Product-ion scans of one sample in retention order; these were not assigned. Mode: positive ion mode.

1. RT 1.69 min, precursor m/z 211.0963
120.0571 9
139.0599 9
168.0685 100
169.0690 28
170.0686 19
181.0722 12
183.0818 27
193.0755 9
196.0666 52
197.0697 20

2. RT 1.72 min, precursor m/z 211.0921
70.0666 11
143.1101 5
168.0689 81
169.0666 12
182.0619 6
183.0930 27
196.0610 19
197.0674 10
198.0671 6
211.0885 100

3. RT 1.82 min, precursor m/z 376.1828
125.0750 35
153.1016 61
181.0967 46
229.1518 64
230.1139 18
239.1403 100
240.1409 18
263.1087 20
294.1818 45
312.1877 62

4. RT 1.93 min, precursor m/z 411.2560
70.0686 7
116.0723 10
130.0508 10
147.0820 11
171.1461 11
213.1236 100
214.1300 11
227.1043 6
235.1160 6
244.1289 34

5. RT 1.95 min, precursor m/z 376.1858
116.0732 14
136.0790 41
153.1002 11
159.1015 10
229.1523 27
233.1285 100
239.1372 11
240.1272 11
279.1432 11
312.1933 22

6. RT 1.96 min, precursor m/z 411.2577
70.0674 10
72.0817 3
116.0707 7
147.0778 3
158.0898 3
171.1503 14
199.1399 3
213.1238 100
214.1286 16
244.1332 6

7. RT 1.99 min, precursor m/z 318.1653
70.0652 15
103.0576 18
130.0661 16
147.1186 14
153.1019 36
173.1304 24
227.1189 42
244.1684 41
255.1162 31
300.1719 100

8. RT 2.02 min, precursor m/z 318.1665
84.0817 12
120.0813 14
125.0726 17
130.0656 16
147.1138 12
153.1018 16
181.0997 15
227.1178 31
244.1659 17
300.1708 100

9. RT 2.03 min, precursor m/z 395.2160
70.0675 35
110.0722 100
155.0955 84
209.0892 19
211.1496 19
217.1179 55
218.1189 19
249.0980 46
266.1261 99
267.1347 24

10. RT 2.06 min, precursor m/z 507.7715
110.0737 24
191.0848 29
208.1123 21
217.1170 100
266.1269 34
314.1732 56
363.1782 23
473.2230 22
474.2166 34
491.2399 27

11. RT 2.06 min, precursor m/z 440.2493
70.0688 19
167.0837 26
183.1480 50
196.0602 37
211.1458 28
212.1057 100
213.0965 22
229.1556 57
230.1134 30
327.1689 29

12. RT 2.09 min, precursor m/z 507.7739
110.0732 15
155.0940 16
191.0824 12
217.1195 100
266.1276 25
314.1727 49
345.1665 16
346.1581 14
363.1809 18
474.2101 20

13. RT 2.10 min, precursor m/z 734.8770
167.1141 12
215.1398 47
217.1231 30
244.1415 12
314.1719 100
315.1690 19
328.6789 13
363.1731 14
474.2066 15
476.2655 14

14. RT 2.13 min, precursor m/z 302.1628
70.0676 100
72.0841 43
84.0462 38
130.0509 42
136.0788 90
169.1345 59
197.1301 50
227.1062 54
233.1299 93
244.1342 42

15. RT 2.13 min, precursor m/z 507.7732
181.1008 12
191.0818 28
217.1193 100
237.1191 16
266.1240 26
314.1735 52
328.1794 14
345.1693 20
363.1779 20
474.2137 20

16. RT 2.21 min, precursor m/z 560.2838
141.1011 15
169.0986 52
181.1022 13
203.1035 40
215.1467 17
217.1176 79
231.1013 24
244.1333 31
245.1178 100
273.1413 14

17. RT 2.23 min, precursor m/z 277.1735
70.0670 66
84.0463 26
130.0506 34
147.0765 41
169.1324 67
183.1499 100
197.1295 25
211.1457 91
227.1056 44
244.1275 30

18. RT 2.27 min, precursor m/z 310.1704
70.0677 17
84.0816 23
104.0565 26
120.0863 24
147.1162 63
209.1255 13
217.1315 57
218.1332 14
244.1669 100
300.1750 18

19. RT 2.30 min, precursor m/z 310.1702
70.0676 38
120.0837 39
130.0825 27
147.1134 30
181.1027 19
217.1344 92
226.1565 23
244.1678 100
245.1626 24
300.1732 28

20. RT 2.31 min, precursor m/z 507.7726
155.0891 27
217.1205 100
229.1532 24
237.1152 26
244.1617 31
266.1230 41
314.1716 73
346.1632 26
363.1839 33
491.2353 27

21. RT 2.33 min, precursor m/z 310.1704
70.0680 36
84.0819 21
104.0543 18
120.0809 31
129.1051 10
130.0880 16
147.1134 44
217.1347 38
226.1606 21
244.1669 100

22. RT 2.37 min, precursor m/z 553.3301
147.0781 13
195.0733 16
197.1280 12
211.1481 37
212.1061 12
229.1563 93
230.1166 47
231.1114 13
244.1297 100
440.2493 12

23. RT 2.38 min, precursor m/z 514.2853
155.0815 12
183.1471 11
185.1561 9
187.0676 8
229.1560 100
244.1652 13
284.1243 26
302.1411 8
397.1969 8
415.2170 14

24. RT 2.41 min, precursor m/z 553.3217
184.1121 21
211.1440 34
212.1049 42
229.1562 100
230.1119 50
244.1280 76
309.1463 16
325.1879 36
343.1939 16
440.2495 31

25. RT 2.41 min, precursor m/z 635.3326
155.0858 17
217.1237 61
229.1542 21
245.1294 12
263.1336 17
277.0899 14
296.1587 17
314.1709 100
315.1813 23
360.1947 22

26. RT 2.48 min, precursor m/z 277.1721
70.0672 77
86.0940 34
122.0636 30
167.0797 100
183.1511 62
184.1065 25
195.0782 58
196.0600 24
212.1022 47
264.1371 24

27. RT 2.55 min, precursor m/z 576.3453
110.0721 16
120.0779 12
183.1493 49
211.1441 52
223.1546 94
229.1539 40
250.1556 13
251.1551 100
252.1544 15
326.2111 23

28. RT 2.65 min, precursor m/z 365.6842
84.0768 18
129.1020 15
130.0881 13
147.1131 42
167.0801 100
209.1346 12
217.1373 42
227.1305 17
244.1644 95
264.1371 15

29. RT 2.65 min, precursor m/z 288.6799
95.0640 8
107.0617 11
110.0724 100
116.0722 27
137.0674 7
145.0493 7
178.1307 75
223.1548 55
233.1450 8
251.1528 31

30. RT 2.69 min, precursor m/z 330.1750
70.0659 37
84.0436 27
141.1045 63
152.0959 28
169.0971 100
170.1015 24
217.1323 69
245.1310 49
270.1576 48
298.1549 61

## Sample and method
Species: Pseudomonas aeruginosa
Instrument: microTOF LC
Preparation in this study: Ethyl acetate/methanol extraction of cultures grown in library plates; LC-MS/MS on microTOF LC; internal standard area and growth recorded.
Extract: ethyl acetate/methanol
Genotype: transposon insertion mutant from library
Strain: PA14
Dataset: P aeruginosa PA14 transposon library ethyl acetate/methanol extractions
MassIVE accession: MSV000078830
